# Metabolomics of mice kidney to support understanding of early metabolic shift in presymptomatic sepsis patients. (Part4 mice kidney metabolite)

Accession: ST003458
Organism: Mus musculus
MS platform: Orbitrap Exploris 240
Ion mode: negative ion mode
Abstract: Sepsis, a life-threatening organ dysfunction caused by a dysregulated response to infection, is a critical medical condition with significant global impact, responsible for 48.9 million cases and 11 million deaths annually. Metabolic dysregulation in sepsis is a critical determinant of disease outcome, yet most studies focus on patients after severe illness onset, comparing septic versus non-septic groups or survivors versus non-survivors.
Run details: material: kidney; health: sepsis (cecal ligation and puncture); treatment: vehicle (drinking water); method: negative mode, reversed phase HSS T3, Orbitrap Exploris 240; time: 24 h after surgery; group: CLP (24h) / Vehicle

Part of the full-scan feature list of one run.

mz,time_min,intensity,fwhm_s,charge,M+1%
365.921,7.83,1.7e5,3,-,-
371.958,7.83,1.6e5,3,-,-
355.029,7.83,1.4e5,3,-,-
370.003,7.83,1.3e5,3,-,-
427.989,7.83,1.2e5,2,-,-
400.972,7.83,1.2e5,3,-,-
386.931,7.83,9.7e4,3,-,-
377.947,7.83,8.0e4,3,-,-
530.866,7.83,6.1e4,71,-,-
363.925,7.84,1.9e5,3,-,-
396.891,7.84,1.0e5,77,-,-
239.060,7.84,7.6e4,3,-,-
676.797,7.86,5.9e4,8,-,-
316.948,7.87,1.3e5,84,-,-
163.929,7.87,8.1e4,20,-,-
452.923,7.87,5.8e4,79,-,-
129.976,7.88,1.0e5,61,-,-
223.901,7.89,7.2e4,4,-,-
601.762,7.89,7.0e4,74,-,-
315.181,7.90,8.8e4,3,-,-
494.790,7.90,8.1e4,70,-,-
488.238,7.91,3.1e5,3,-,-
420.251,7.91,1.5e5,3,-,-
145.924,7.93,1.6e5,64,-,-
439.888,7.93,6.1e4,70,-,-
194.924,7.93,5.7e4,86,-,-
197.924,7.93,5.7e4,8,-,-
294.953,7.94,6.1e4,75,-,-
284.878,7.94,6.0e4,19,-,-
119.908,7.95,3.4e5,27,-,-
148.919,7.96,6.8e4,80,-,-
428.070,7.97,2.0e5,3,-,-
438.098,7.97,1.7e5,3,-,-
223.901,7.97,1.0e5,13,-,-
418.041,7.97,9.2e4,3,-,-
407.169,7.97,5.9e4,3,-,-
211.134,7.97,5.9e4,3,-,-
326.903,7.98,3.5e5,90,-,-
239.067,7.98,9.0e4,5,-,-
180.067,7.98,7.1e4,3,-,-
435.206,7.99,8.1e4,3,-,-
618.763,8.00,1.1e5,86,-,-
404.846,8.01,1.1e5,71,-,-
239.129,8.02,2.6e5,3,-,-
331.249,8.02,2.5e5,3,-,-
195.139,8.02,8.0e4,4,-,-
462.888,8.02,5.9e4,5,-,-
463.967,8.02,5.8e4,7,-,-
473.996,8.03,1.5e5,7,1,26
429.988,8.05,2.1e5,3,-,-
419.959,8.05,1.7e5,3,-,-
243.160,8.06,1.8e5,3,-,-
540.821,8.06,1.6e5,89,1,24
194.082,8.06,8.2e4,3,-,-
608.809,8.07,8.9e4,75,-,-
219.951,8.07,8.3e4,32,-,-
406.846,8.07,5.9e4,43,-,-
724.702,8.07,5.7e4,56,-,-
474.834,8.08,1.2e5,84,-,-
601.323,8.10,9.8e4,3,-,-
380.015,8.11,2.4e5,3,-,-
390.044,8.11,2.4e5,3,-,-
121.905,8.11,1.5e5,62,-,-
334.010,8.11,1.4e5,3,-,-
344.038,8.11,1.0e5,3,-,-
369.986,8.11,9.3e4,3,-,-
201.859,8.11,6.4e4,5,-,-
346.054,8.12,1.2e5,3,-,-
227.165,8.12,1.2e5,3,-,-
336.025,8.12,8.3e4,4,-,-
411.305,8.13,1.9e5,3,-,-
457.311,8.13,8.8e4,3,-,-
223.901,8.16,1.0e5,13,-,-
258.916,8.17,2.9e5,101,-,-
388.874,8.17,1.1e5,67,-,-
190.934,8.17,6.6e4,61,-,-
514.893,8.18,6.5e4,71,-,-
446.906,8.19,7.3e4,72,-,-
295.137,8.19,5.6e4,8,-,-
443.831,8.20,1.1e5,79,-,-
533.774,8.20,7.6e4,70,-,-
462.889,8.20,7.2e4,9,-,-
281.902,8.22,7.5e4,53,-,-
194.082,8.23,2.9e5,3,-,-
123.878,8.23,1.1e5,54,-,-
245.887,8.23,7.8e4,30,-,-
328.828,8.23,7.6e4,70,-,-
556.764,8.23,5.8e4,7,-,-
219.951,8.24,9.6e4,11,-,-
106.944,8.25,6.4e4,57,-,-
101.941,8.28,3.8e5,73,-,-
470.979,8.28,2.6e5,3,1,28
456.006,8.28,1.9e5,3,-,-
214.867,8.28,1.7e5,55,-,-
161.850,8.28,1.6e5,52,-,-
525.989,8.28,1.6e5,3,-,-
437.943,8.28,1.3e5,3,-,-
444.022,8.28,7.5e4,3,-,-
222.841,8.28,6.4e4,50,-,-
227.796,8.28,6.4e4,7,-,-
